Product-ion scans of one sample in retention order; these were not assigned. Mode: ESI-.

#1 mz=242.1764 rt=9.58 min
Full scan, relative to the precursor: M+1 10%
ProductMz | rel_int
--- | ---
225.149 | 100
242.178 | 52

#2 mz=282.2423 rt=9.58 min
ProductMz | rel_int
--- | ---
237.220 | 40
282.246 | 100

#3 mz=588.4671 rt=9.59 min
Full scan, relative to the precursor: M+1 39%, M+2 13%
ProductMz | rel_int
--- | ---
108.998 | 10
112.985 | 18
241.219 | 11
255.236 | 18
256.234 | 16
257.211 | 10
257.242 | 16
281.247 | 10
588.469 | 100

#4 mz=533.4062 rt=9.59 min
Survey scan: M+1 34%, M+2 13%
ProductMz | rel_int
--- | ---
213.179 | 3
473.385 | 100
474.385 | 47
474.417 | 3
475.388 | 8
531.412 | 3

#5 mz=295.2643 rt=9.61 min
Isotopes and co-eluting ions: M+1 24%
ProductMz | rel_int
--- | ---
251.236 | 11
295.264 | 100

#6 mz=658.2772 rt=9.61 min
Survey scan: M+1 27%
ProductMz | rel_int
--- | ---
126.906 | 100

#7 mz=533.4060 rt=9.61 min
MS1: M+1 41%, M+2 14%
ProductMz | rel_int
--- | ---
126.904 | 5
210.079 | 4
473.359 | 4
473.385 | 100
474.321 | 5
474.388 | 37
475.390 | 9

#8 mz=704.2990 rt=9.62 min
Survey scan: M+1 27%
ProductMz | rel_int
--- | ---
642.577 | 100
643.581 | 89
644.577 | 44

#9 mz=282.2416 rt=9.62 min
ProductMz | rel_int
--- | ---
281.248 | 100
282.249 | 38

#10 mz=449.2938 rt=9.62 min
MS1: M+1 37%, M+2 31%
ProductMz | rel_int
--- | ---
363.184 | 100
384.947 | 31
433.262 | 57
434.269 | 22

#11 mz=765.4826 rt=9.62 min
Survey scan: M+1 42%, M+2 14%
ProductMz | rel_int
--- | ---
765.482 | 100

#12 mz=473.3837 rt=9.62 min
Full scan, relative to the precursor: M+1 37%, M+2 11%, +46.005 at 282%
ProductMz | rel_int
--- | ---
457.354 | 22
473.378 | 100

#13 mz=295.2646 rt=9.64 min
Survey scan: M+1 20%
ProductMz | rel_int
--- | ---
223.149 | 7
295.265 | 100

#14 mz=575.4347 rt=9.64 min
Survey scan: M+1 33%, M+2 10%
ProductMz | rel_int
--- | ---
227.196 | 5
227.203 | 9
239.201 | 4
240.202 | 6
241.217 | 44
242.228 | 6
321.172 | 10
333.211 | 84
334.216 | 11
575.435 | 100

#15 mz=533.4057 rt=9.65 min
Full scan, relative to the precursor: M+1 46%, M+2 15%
ProductMz | rel_int
--- | ---
219.089 | 4
261.184 | 3
473.356 | 5
473.385 | 100
474.387 | 31
475.389 | 13

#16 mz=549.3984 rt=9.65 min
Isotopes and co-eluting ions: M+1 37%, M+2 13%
ProductMz | rel_int
--- | ---
207.104 | 12
227.204 | 12
502.403 | 12
549.396 | 100

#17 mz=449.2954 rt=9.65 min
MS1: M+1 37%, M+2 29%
ProductMz | rel_int
--- | ---
363.185 | 90
364.186 | 55
365.184 | 26
433.265 | 100
434.262 | 16

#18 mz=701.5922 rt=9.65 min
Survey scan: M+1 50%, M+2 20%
ProductMz | rel_int
--- | ---
220.143 | 10
312.292 | 35
313.296 | 14
456.267 | 10
516.287 | 18
641.574 | 100
642.577 | 49
643.578 | 19

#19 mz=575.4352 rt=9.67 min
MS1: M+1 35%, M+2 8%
ProductMz | rel_int
--- | ---
239.204 | 17
240.205 | 10
241.217 | 50
333.211 | 74
334.216 | 8
575.435 | 100

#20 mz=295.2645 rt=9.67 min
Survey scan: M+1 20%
ProductMz | rel_int
--- | ---
295.264 | 100

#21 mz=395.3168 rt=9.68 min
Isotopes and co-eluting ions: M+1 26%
ProductMz | rel_int
--- | ---
100.012 | 100
128.076 | 70

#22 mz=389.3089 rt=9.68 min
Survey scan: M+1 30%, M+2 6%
ProductMz | rel_int
--- | ---
329.288 | 100

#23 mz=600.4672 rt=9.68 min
ProductMz | rel_int
--- | ---
124.924 | 100
126.906 | 29
126.922 | 72
269.249 | 24
270.252 | 9
271.228 | 17
534.351 | 20
535.346 | 15
598.451 | 10
600.468 | 85

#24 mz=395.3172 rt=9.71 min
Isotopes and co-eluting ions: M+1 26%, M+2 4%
ProductMz | rel_int
--- | ---
395.353 | 100

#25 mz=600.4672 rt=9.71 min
ProductMz | rel_int
--- | ---
109.064 | 9
124.926 | 40
126.905 | 35
126.922 | 36
225.152 | 6
269.247 | 32
270.253 | 7
534.358 | 9
535.359 | 10
600.466 | 100

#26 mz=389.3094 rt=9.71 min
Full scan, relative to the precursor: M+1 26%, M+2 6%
ProductMz | rel_int
--- | ---
329.294 | 100

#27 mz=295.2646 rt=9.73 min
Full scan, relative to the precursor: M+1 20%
ProductMz | rel_int
--- | ---
295.264 | 100

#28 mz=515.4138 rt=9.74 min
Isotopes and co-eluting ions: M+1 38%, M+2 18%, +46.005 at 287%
ProductMz | rel_int
--- | ---
515.415 | 100

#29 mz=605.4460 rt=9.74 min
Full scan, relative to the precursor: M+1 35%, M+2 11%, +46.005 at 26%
ProductMz | rel_int
--- | ---
126.905 | 30
126.923 | 24
257.213 | 10
349.201 | 11
363.220 | 58
364.229 | 9
603.488 | 13
605.440 | 100

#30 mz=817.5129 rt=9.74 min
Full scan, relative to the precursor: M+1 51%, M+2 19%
ProductMz | rel_int
--- | ---
815.503 | 14
817.512 | 100

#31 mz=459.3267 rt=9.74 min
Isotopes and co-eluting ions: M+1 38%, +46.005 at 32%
ProductMz | rel_int
--- | ---
459.320 | 100

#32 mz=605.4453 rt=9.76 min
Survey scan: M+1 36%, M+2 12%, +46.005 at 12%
ProductMz | rel_int
--- | ---
126.904 | 6
126.922 | 11
241.217 | 17
272.232 | 6
363.224 | 23
605.447 | 100

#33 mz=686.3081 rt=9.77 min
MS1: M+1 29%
ProductMz | rel_int
--- | ---
126.906 | 54
312.290 | 36
353.339 | 23
641.571 | 100
642.572 | 45

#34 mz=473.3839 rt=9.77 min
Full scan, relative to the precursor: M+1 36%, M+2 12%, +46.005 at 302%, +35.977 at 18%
ProductMz | rel_int
--- | ---
113.025 | 31
219.087 | 34
473.387 | 100

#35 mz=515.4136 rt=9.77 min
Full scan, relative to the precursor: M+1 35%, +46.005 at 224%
ProductMz | rel_int
--- | ---
173.081 | 15
382.323 | 16
515.414 | 100

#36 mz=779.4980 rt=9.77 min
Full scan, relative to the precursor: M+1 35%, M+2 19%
ProductMz | rel_int
--- | ---
779.497 | 100

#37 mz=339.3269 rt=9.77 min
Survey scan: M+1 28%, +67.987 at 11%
ProductMz | rel_int
--- | ---
295.266 | 30
339.327 | 100

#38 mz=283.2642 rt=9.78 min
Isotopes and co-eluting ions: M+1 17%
ProductMz | rel_int
--- | ---
282.241 | 16
282.253 | 33
283.261 | 100

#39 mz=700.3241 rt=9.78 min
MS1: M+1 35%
ProductMz | rel_int
--- | ---
126.903 | 15
312.289 | 65
313.293 | 19
369.296 | 12
456.267 | 16
476.272 | 23
641.571 | 100
642.570 | 15

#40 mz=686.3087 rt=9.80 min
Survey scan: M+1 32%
ProductMz | rel_int
--- | ---
126.906 | 39
134.894 | 21
312.292 | 41
313.296 | 40
516.292 | 27
641.577 | 100
642.576 | 17

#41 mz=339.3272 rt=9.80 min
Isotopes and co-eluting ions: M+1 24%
ProductMz | rel_int
--- | ---
339.327 | 100

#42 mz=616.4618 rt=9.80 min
ProductMz | rel_int
--- | ---
221.157 | 10
363.185 | 74
363.225 | 10
364.187 | 18
374.242 | 14
531.372 | 81
532.376 | 20
601.448 | 45
602.430 | 11
602.459 | 12
610.294 | 14
616.464 | 100

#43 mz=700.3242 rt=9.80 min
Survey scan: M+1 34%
ProductMz | rel_int
--- | ---
255.235 | 8
305.002 | 6
312.271 | 6
312.292 | 100
313.294 | 20
476.277 | 7
477.281 | 6
496.282 | 12
497.284 | 9
516.292 | 15
538.297 | 6
540.267 | 6
641.573 | 68
642.575 | 20

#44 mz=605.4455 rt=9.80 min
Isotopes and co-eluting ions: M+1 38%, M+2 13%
ProductMz | rel_int
--- | ---
126.922 | 17
241.217 | 31
281.250 | 9
282.210 | 9
363.221 | 38
605.447 | 100

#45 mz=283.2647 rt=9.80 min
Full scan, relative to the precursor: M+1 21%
ProductMz | rel_int
--- | ---
282.250 | 34
283.264 | 100

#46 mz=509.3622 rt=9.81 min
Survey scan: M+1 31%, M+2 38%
ProductMz | rel_int
--- | ---
509.255 | 100

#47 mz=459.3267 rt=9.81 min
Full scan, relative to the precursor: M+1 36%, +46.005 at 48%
ProductMz | rel_int
--- | ---
415.313 | 100

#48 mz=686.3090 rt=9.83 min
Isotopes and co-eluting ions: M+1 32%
ProductMz | rel_int
--- | ---
126.906 | 56
312.290 | 100
313.292 | 16
641.570 | 77

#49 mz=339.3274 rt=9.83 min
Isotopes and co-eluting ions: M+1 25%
ProductMz | rel_int
--- | ---
339.327 | 100

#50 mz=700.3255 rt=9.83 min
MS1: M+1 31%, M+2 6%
ProductMz | rel_int
--- | ---
216.982 | 8
264.982 | 19
284.999 | 14
312.290 | 100
313.295 | 32
325.008 | 8
369.299 | 15
476.277 | 28
496.286 | 18
516.290 | 20
560.270 | 11
641.571 | 55
642.556 | 8
642.577 | 22

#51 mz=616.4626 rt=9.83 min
ProductMz | rel_int
--- | ---
128.077 | 13
283.261 | 12
283.269 | 12
284.270 | 11
363.187 | 48
374.238 | 12
531.372 | 76
532.370 | 14
601.454 | 92
602.448 | 28
614.485 | 16
616.463 | 100

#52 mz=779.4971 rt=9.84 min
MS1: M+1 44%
ProductMz | rel_int
--- | ---
126.905 | 20
779.492 | 100

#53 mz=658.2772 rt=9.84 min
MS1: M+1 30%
ProductMz | rel_int
--- | ---
284.262 | 70
312.291 | 100

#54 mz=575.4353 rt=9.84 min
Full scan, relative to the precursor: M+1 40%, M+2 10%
ProductMz | rel_int
--- | ---
108.996 | 2
224.786 | 3
241.218 | 100
242.222 | 13
269.251 | 2
333.210 | 19
334.216 | 6
575.436 | 75

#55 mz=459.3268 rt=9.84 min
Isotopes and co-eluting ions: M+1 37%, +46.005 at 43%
ProductMz | rel_int
--- | ---
459.326 | 92
459.337 | 100

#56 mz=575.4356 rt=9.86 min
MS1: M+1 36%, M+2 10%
ProductMz | rel_int
--- | ---
227.202 | 2
230.954 | 1
241.218 | 100
241.799 | 1
242.222 | 10
243.220 | 1
333.211 | 20
334.170 | 1
334.215 | 3
415.381 | 1
511.264 | 1
575.435 | 81

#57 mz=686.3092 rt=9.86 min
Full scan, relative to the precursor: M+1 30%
ProductMz | rel_int
--- | ---
126.906 | 43
136.893 | 15
169.127 | 16
221.143 | 16
261.136 | 16
312.291 | 80
313.296 | 29
356.328 | 19
476.268 | 19
476.282 | 31
496.287 | 19
516.279 | 28
641.571 | 100
642.580 | 38

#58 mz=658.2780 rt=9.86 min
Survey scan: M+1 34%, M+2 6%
ProductMz | rel_int
--- | ---
284.256 | 100
313.270 | 60

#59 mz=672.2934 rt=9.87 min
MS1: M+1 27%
ProductMz | rel_int
--- | ---
145.047 | 16
284.260 | 86
339.308 | 15
339.327 | 100
340.330 | 86
341.328 | 22
448.251 | 22
468.257 | 15
489.251 | 25

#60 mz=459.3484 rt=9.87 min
ProductMz | rel_int
--- | ---
443.355 | 17
459.351 | 100

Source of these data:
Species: Asparagopsis taxiformis
MS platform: Bruker timsTOF
Sampling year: 2021
Time: Summer
Material: gametophyte thalli
Run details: chromatography: Reversed phase; Phenomenex Kinetex C18 (50 x 2.1mm,1.7um)
Title: Seasonal Signatures in Asparagopsis taxiformis (Rhodophyta) Holobiont: Linking Epiphytic Microbial Communities, Metabolite Profiles, and Bioactivity
